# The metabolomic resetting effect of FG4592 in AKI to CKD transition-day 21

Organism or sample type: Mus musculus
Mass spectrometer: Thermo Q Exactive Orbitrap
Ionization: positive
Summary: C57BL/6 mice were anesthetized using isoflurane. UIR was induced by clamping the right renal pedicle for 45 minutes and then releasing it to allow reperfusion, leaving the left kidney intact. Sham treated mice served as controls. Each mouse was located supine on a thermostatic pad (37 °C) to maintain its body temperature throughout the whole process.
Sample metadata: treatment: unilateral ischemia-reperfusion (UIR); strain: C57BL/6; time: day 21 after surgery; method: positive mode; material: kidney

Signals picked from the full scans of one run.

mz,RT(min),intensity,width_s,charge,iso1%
188.1,1.97,2.8e5,9,-,-
172.1,1.97,2.7e5,27,-,-
242.6,1.97,2.3e5,11,-,-
244.1,2.00,2.7e6,6,-,-
148.1,2.00,1.7e6,12,-,-
233.1,2.00,9.7e5,5,-,-
199.2,2.00,6.6e5,21,1,16
158.1,2.00,6.1e5,23,-,-
156.1,2.00,6.0e5,17,-,-
216.1,2.00,4.4e5,10,-,-
277.1,2.00,3.9e5,13,-,-
116.1,2.02,2.6e6,37,-,-
112.1,2.02,8.3e5,7,-,-
115.1,2.02,2.4e5,17,-,-
136.1,2.05,2.4e6,15,-,-
161.1,2.05,1.3e6,4,-,-
151.1,2.05,8.3e5,15,-,-
324.1,2.05,6.8e5,6,-,-
186.1,2.05,6.2e5,5,-,-
209.1,2.05,3.9e5,11,-,-
201.1,2.05,3.6e5,6,-,-
156.1,2.05,3.3e5,11,-,-
261.1,2.07,2.6e6,5,-,-
215.1,2.07,2.6e6,6,-,-
102.1,2.07,2.4e6,14,-,-
364.1,2.07,2.2e6,5,-,-
216.1,2.07,2.0e6,5,-,-
220.1,2.07,1.9e6,5,-,-
225.1,2.07,1.9e6,3,-,-
190.1,2.07,1.8e6,3,-,-
226.1,2.07,1.7e6,5,-,-
231.1,2.07,1.7e6,3,-,-
294.1,2.07,1.7e6,3,-,-
123.1,2.07,1.6e6,4,-,-
190.1,2.07,1.5e6,8,-,-
232.1,2.07,1.5e6,8,-,-
172.1,2.07,1.4e6,5,-,-
326.1,2.07,1.2e6,5,-,-
169.0,2.07,1.2e6,3,1,20
263.1,2.07,1.1e6,3,-,-
143.1,2.07,1.1e6,6,-,-
112.1,2.07,1.0e6,6,-,-
168.1,2.07,1.0e6,6,-,-
234.1,2.07,1.0e6,5,-,-
199.1,2.07,1.0e6,5,-,-
197.1,2.07,9.7e5,8,-,-
217.1,2.07,9.6e5,8,1,16
245.1,2.07,9.5e5,8,1,25
304.2,2.07,9.3e5,5,-,-
189.1,2.07,9.0e5,11,-,-
425.1,2.07,9.0e5,8,-,-
252.1,2.07,8.7e5,8,-,-
227.1,2.07,7.9e5,6,-,-
125.1,2.07,7.7e5,8,-,-
245.1,2.07,7.5e5,8,-,-
247.1,2.07,7.4e5,8,-,-
241.1,2.07,7.4e5,6,-,-
255.1,2.07,7.3e5,5,-,-
214.1,2.07,7.2e5,8,-,-
200.1,2.07,7.1e5,6,-,-
190.1,2.07,7.0e5,8,-,-
228.1,2.07,6.9e5,11,-,-
92.7,2.07,6.9e5,6,-,-
141.1,2.07,6.7e5,6,-,-
217.1,2.07,6.7e5,8,1,23
187.1,2.07,6.6e5,6,-,-
234.1,2.07,6.3e5,5,-,-
230.1,2.07,6.0e5,5,-,-
125.1,2.07,5.1e5,24,-,-
222.1,2.07,5.0e5,6,-,-
188.1,2.07,3.6e5,6,-,-
175.0,2.07,3.5e5,8,-,-
181.1,2.07,3.1e5,15,-,-
779.1,2.07,3.1e5,5,-,-
196.1,2.07,2.9e5,6,-,-
166.0,2.07,2.7e5,35,-,-
172.1,2.07,2.4e5,12,-,-
122.1,2.07,2.2e5,28,-,-
186.1,2.07,2.1e5,9,-,-
291.2,2.07,1.9e5,7,-,-
238.1,2.07,1.9e5,5,-,-
175.1,2.07,1.8e5,13,-,-
316.1,2.07,1.7e5,13,-,-
318.1,2.08,2.4e6,6,-,-
198.1,2.08,2.4e6,5,-,-
247.1,2.08,2.1e6,5,-,-
158.1,2.08,1.8e6,5,1,15
134.0,2.08,1.7e6,5,-,-
123.1,2.08,1.2e6,6,-,-
131.1,2.08,9.5e5,8,-,-
227.1,2.08,8.5e5,3,-,-
159.0,2.08,8.3e5,6,-,-
154.0,2.08,8.1e5,5,-,-
228.1,2.08,8.1e5,6,-,-
271.1,2.08,7.4e5,6,-,-
211.1,2.08,6.4e5,6,-,-
193.1,2.08,6.4e5,6,-,-
326.1,2.08,6.3e5,5,-,-
169.1,2.08,5.8e5,5,-,-
201.1,2.08,5.4e5,5,-,-
143.1,2.08,5.3e5,9,-,-
151.1,2.08,3.9e5,6,-,-
197.1,2.08,2.0e5,36,-,-
129.1,2.10,6.6e5,27,-,-
241.2,2.10,5.8e5,12,-,-
118.1,2.10,4.9e5,8,-,-
169.0,2.10,4.6e5,6,-,-
245.1,2.10,4.3e5,12,-,-
345.1,2.10,4.2e5,5,-,-
180.1,2.10,3.0e5,8,-,-
195.1,2.10,2.9e5,8,-,-
157.1,2.10,2.7e5,18,-,-
211.1,2.10,2.4e5,11,-,-
205.1,2.13,2.6e6,8,-,-
194.1,2.13,2.4e6,8,1,9
171.1,2.13,2.1e6,21,1,13
104.1,2.13,1.5e6,60,1,6
160.1,2.13,1.1e6,9,-,-
460.2,2.13,1.0e6,6,-,-
127.1,2.13,7.8e5,4,-,-
148.1,2.13,7.0e5,6,-,-
118.1,2.13,7.0e5,9,-,-
164.1,2.13,4.9e5,4,-,-
182.1,2.13,4.9e5,4,-,-
95.0,2.13,3.6e5,6,-,-
169.1,2.13,3.3e5,8,-,-
288.1,2.13,2.9e5,4,-,-
98.1,2.13,2.9e5,18,-,-
267.1,2.15,1.1e6,6,-,-
114.1,2.15,8.3e5,39,-,-
83.1,2.15,7.8e5,30,-,-
221.1,2.15,4.5e5,24,-,-
284.1,2.15,4.5e5,6,-,-
179.1,2.15,1.7e5,6,-,-
127.0,2.17,2.5e6,8,-,-
99.0,2.17,1.7e6,6,-,-
159.0,2.17,1.7e6,4,-,-
119.0,2.17,1.5e6,4,-,-
110.0,2.17,7.5e5,17,-,-
190.0,2.17,5.8e5,151,-,-
119.1,2.17,5.3e5,37,-,-
235.0,2.17,2.0e5,12,-,-
133.1,2.17,1.5e5,6,-,-
136.1,2.20,1.5e6,29,-,-
155.0,2.20,1.3e6,20,-,-
130.1,2.20,7.7e5,7,-,-
154.1,2.20,5.2e5,13,1,12
174.1,2.20,4.3e5,10,-,-
89.1,2.20,4.0e5,9,-,-
112.1,2.20,2.3e5,6,-,-
102.1,2.22,1.8e6,6,-,-
114.0,2.22,1.6e6,37,1,11
128.1,2.22,1.4e6,10,-,-
131.0,2.22,4.7e5,200,-,-
140.0,2.22,3.3e5,11,-,-
221.2,2.22,2.9e5,10,-,-
222.1,2.22,2.3e5,12,-,-
134.1,2.22,1.6e5,26,-,-
127.0,2.25,2.7e6,9,-,-
171.1,2.25,2.2e6,9,-,-
200.0,2.25,7.4e5,89,-,-
115.0,2.25,6.0e5,7,-,-
138.0,2.25,5.1e5,18,-,-
232.1,2.25,5.0e5,7,-,-
146.1,2.25,4.7e5,10,-,-
158.1,2.25,4.6e5,14,1,18
123.0,2.25,3.6e5,6,-,-
152.1,2.25,3.0e5,13,-,-
98.1,2.25,3.0e5,31,-,-
146.1,2.25,2.8e5,15,-,-
155.1,2.25,2.5e5,12,-,-
159.0,2.27,1.8e6,32,1,19
144.1,2.27,1.0e6,60,-,-
211.1,2.27,1.8e5,19,-,-
205.1,2.29,2.7e6,9,1,14
183.0,2.29,1.1e6,7,-,-
199.2,2.29,8.1e5,33,-,-
111.1,2.29,7.2e5,60,-,-
127.1,2.29,6.9e5,7,-,-
129.1,2.29,5.3e5,24,-,-
237.2,2.29,4.9e5,13,-,-
187.1,2.29,3.4e5,15,-,-
169.1,2.29,2.7e5,10,-,-
174.1,2.29,2.2e5,31,-,-
235.0,2.29,1.6e5,21,-,-
194.1,2.32,1.9e6,9,-,-
99.1,2.32,4.4e5,15,-,-
142.1,2.32,2.7e5,35,-,-
168.1,2.32,2.1e5,15,-,-
310.1,2.32,1.8e5,9,-,-
145.0,2.34,2.6e6,18,-,-
364.1,2.34,1.1e6,9,1,10
107.1,2.34,5.4e5,29,-,-
115.1,2.34,2.7e5,5,-,-
99.0,2.34,2.5e5,15,-,-
185.1,2.34,2.1e5,12,-,-
179.1,2.34,2.0e5,21,-,-
150.0,2.37,2.2e6,35,-,-
128.1,2.37,1.2e6,9,-,-
115.0,2.37,5.6e5,9,-,-
193.0,2.37,4.9e5,35,-,-
162.1,2.37,1.7e5,18,-,-
141.1,2.37,1.7e5,13,-,-
113.0,2.39,2.6e6,6,-,-
160.0,2.39,8.7e5,16,-,-
224.1,2.39,8.7e5,24,1,14
130.1,2.39,7.7e5,16,1,8
132.1,2.39,5.3e5,24,-,-
156.1,2.39,2.4e5,31,-,-
228.2,2.39,1.6e5,27,-,-
204.1,2.42,2.2e6,9,-,-
155.0,2.42,8.5e5,6,-,-
182.1,2.42,6.4e5,16,-,-
301.1,2.42,5.9e5,97,-,-
99.1,2.42,4.5e5,17,-,-
148.1,2.42,4.4e5,23,-,-
314.1,2.42,2.9e5,18,-,-
135.1,2.42,2.7e5,15,-,-
152.1,2.42,2.4e5,9,-,-
231.1,2.42,2.0e5,22,-,-
189.1,2.42,1.7e5,6,-,-
128.1,2.45,1.2e6,4,-,-
142.0,2.45,1.0e6,65,-,-
147.0,2.45,5.1e5,206,-,-
120.1,2.45,3.3e5,19,-,-
119.0,2.45,3.3e5,10,-,-
174.1,2.45,3.1e5,12,-,-
125.1,2.45,2.7e5,41,-,-
112.1,2.45,2.6e5,99,-,-
168.1,2.45,2.0e5,10,-,-
216.1,2.45,1.5e5,12,-,-
145.0,2.47,2.7e6,24,-,-
171.1,2.47,2.1e6,16,-,-
126.1,2.47,9.0e5,50,-,-
114.1,2.47,8.0e5,26,-,-
177.0,2.47,7.6e5,93,-,-
114.1,2.47,7.6e5,43,-,-
146.1,2.47,5.4e5,30,-,-
138.0,2.47,5.1e5,6,-,-
276.1,2.47,4.8e5,16,1,16
148.1,2.47,3.8e5,6,-,-
140.0,2.47,3.7e5,30,-,-
185.1,2.47,3.5e5,13,-,-
99.0,2.47,2.7e5,19,-,-
112.0,2.47,2.6e5,39,-,-
88.1,2.47,2.5e5,9,-,-
187.0,2.47,2.4e5,10,-,-
112.1,2.47,2.3e5,85,-,-
221.2,2.47,1.9e5,12,-,-
163.1,2.47,1.7e5,28,-,-
147.1,2.47,1.6e5,6,-,-
133.0,2.49,2.2e6,7,1,5
294.2,2.49,1.6e6,10,1,13
151.1,2.49,8.2e5,6,-,-
104.1,2.49,4.3e5,7,-,-
140.1,2.49,3.7e5,28,-,-
169.1,2.49,2.6e5,15,-,-
127.0,2.52,2.6e6,9,1,14
120.1,2.52,3.3e5,40,-,-
109.1,2.52,1.6e5,33,-,-
150.1,2.54,2.4e6,6,-,-
113.0,2.54,2.0e6,6,-,-
213.1,2.54,1.0e6,6,1,12
160.0,2.54,7.7e5,7,-,-
281.2,2.54,4.9e5,210,-,-
237.2,2.54,4.5e5,13,-,-
87.1,2.54,3.8e5,6,-,-
168.1,2.54,2.4e5,9,-,-
179.1,2.54,2.2e5,19,-,-
100.1,2.54,1.9e5,7,-,-
150.1,2.57,1.1e6,4,-,-
391.3,2.57,8.4e5,272,-,-
130.1,2.57,6.7e5,21,-,-
169.0,2.57,4.5e5,6,-,-
187.1,2.57,2.8e5,7,-,-
200.1,2.57,2.5e5,10,-,-
156.1,2.57,2.4e5,6,-,-
169.1,2.57,2.4e5,16,-,-
113.0,2.59,1.9e6,7,-,-
160.0,2.59,8.6e5,6,-,-
144.1,2.59,5.2e5,10,-,-
128.1,2.59,3.1e5,6,-,-
133.1,2.59,2.6e5,10,-,-
101.1,2.59,2.3e5,28,-,-
346.1,2.59,2.0e5,13,-,-
410.3,2.61,9.7e5,12,1,29
127.1,2.61,7.7e5,6,-,-
313.3,2.61,1.7e5,37,-,-
163.1,2.61,1.7e5,31,-,-
102.1,2.64,1.7e6,9,1,12
101.1,2.64,1.6e6,6,-,-
128.1,2.64,1.2e6,16,-,-
396.1,2.64,7.1e5,16,1,13
119.1,2.64,4.6e5,7,-,-
158.1,2.64,2.1e5,7,-,-
188.1,2.64,1.8e5,43,-,-
268.1,2.66,1.0e6,10,1,14
121.1,2.66,3.1e5,27,-,-
167.0,2.66,3.0e5,62,-,-
123.0,2.66,2.7e5,13,-,-
249.1,2.66,2.6e5,30,-,-
170.1,2.66,2.2e5,49,-,-
122.1,2.66,2.0e5,68,-,-
113.0,2.69,1.7e6,6,-,-
152.1,2.69,9.9e5,7,-,-
99.0,2.69,8.4e5,7,-,-
446.0,2.69,6.6e5,12,-,-
151.1,2.69,5.9e5,44,-,-
214.1,2.69,5.5e5,6,1,24
294.1,2.69,3.9e5,9,-,-
229.2,2.69,2.5e5,10,-,-
155.1,2.69,2.1e5,17,-,-
159.0,2.71,1.5e6,6,-,-
143.0,2.71,1.1e6,41,-,-
160.0,2.71,7.7e5,15,-,-
288.0,2.71,2.8e5,9,-,-
215.0,2.71,2.4e5,7,-,-
154.1,2.71,2.3e5,34,-,-
159.1,2.71,2.3e5,7,-,-
120.1,2.71,2.1e5,13,-,-
150.0,2.74,2.2e6,6,-,-
273.1,2.74,1.7e6,8,-,-
113.0,2.74,1.7e6,7,-,-
183.0,2.74,9.9e5,9,1,11
142.0,2.74,8.6e5,6,-,-
132.0,2.74,5.8e5,10,1,13
153.1,2.74,4.5e5,7,-,-
128.1,2.74,4.1e5,28,-,-
210.1,2.74,3.7e5,10,-,-
99.0,2.74,3.0e5,30,-,-
222.1,2.74,3.0e5,49,-,-
168.1,2.74,2.5e5,28,-,-
155.1,2.74,2.3e5,13,-,-
221.2,2.74,1.8e5,28,-,-
164.1,2.74,1.7e5,34,-,-
109.1,2.74,1.5e5,40,-,-
205.1,2.76,2.6e6,7,-,-
127.0,2.76,2.5e6,15,1,11
171.1,2.76,2.0e6,25,-,-
104.1,2.76,1.6e6,43,-,-
138.0,2.76,1.4e6,10,-,-
128.1,2.76,1.2e6,9,-,-
160.0,2.76,7.9e5,12,-,-
115.0,2.76,5.7e5,58,-,-
182.1,2.76,4.9e5,10,-,-
166.1,2.76,4.7e5,19,-,-
312.1,2.76,3.7e5,12,-,-
117.1,2.76,2.4e5,18,-,-
148.1,2.76,2.0e5,38,-,-
156.1,2.76,1.8e5,9,-,-
199.2,2.79,6.9e5,7,-,-
114.1,2.79,6.7e5,179,-,-
156.0,2.79,5.6e5,25,1,20
237.2,2.79,4.7e5,11,-,-
229.2,2.79,2.9e5,7,-,-
142.1,2.79,2.7e5,27,-,-
202.2,2.79,2.2e5,6,-,-
84.1,2.79,1.9e5,55,-,-
149.1,2.79,1.7e5,33,-,-
167.1,2.79,1.6e5,13,-,-
187.1,2.81,3.2e5,11,-,-
270.1,2.81,2.5e5,4,-,-
228.1,2.81,1.9e5,9,-,-
205.1,2.84,2.6e6,7,-,-
284.1,2.84,2.0e6,18,1,14
102.1,2.84,1.7e6,10,-,-
152.1,2.84,1.6e6,11,-,-
107.1,2.84,5.0e5,6,-,-
135.1,2.84,3.2e5,55,-,-
140.0,2.84,1.9e5,61,-,-
404.0,2.86,1.3e6,21,1,14
224.1,2.86,1.0e6,43,1,16
354.0,2.86,6.7e5,13,1,15
146.1,2.86,3.9e5,12,-,-
155.1,2.86,2.3e5,21,-,-
179.1,2.86,1.9e5,9,-,-
167.1,2.86,1.9e5,44,-,-
228.2,2.86,1.6e5,22,-,-
139.1,2.86,1.6e5,36,-,-
291.1,2.86,1.5e5,6,-,-
113.0,2.89,1.9e6,21,-,-
152.1,2.89,1.2e6,6,-,-
199.2,2.89,6.8e5,16,1,19
153.1,2.89,3.6e5,10,-,-
152.1,2.89,3.0e5,6,-,-
120.1,2.89,2.7e5,56,-,-
287.2,2.89,2.3e5,15,-,-
211.1,2.89,2.2e5,33,-,-
174.1,2.89,2.2e5,10,-,-
127.0,2.91,2.4e6,12,-,-
153.0,2.91,1.1e6,10,-,-
131.1,2.91,9.6e5,4,-,-
259.1,2.91,2.7e5,6,-,-
100.1,2.91,2.7e5,19,-,-
271.0,2.91,1.8e5,7,-,-
100.1,2.91,1.7e5,10,-,-
179.1,2.91,1.6e5,19,-,-
150.0,2.94,1.8e6,9,-,-
128.1,2.94,1.2e6,6,-,-
348.1,2.94,5.1e5,7,-,-
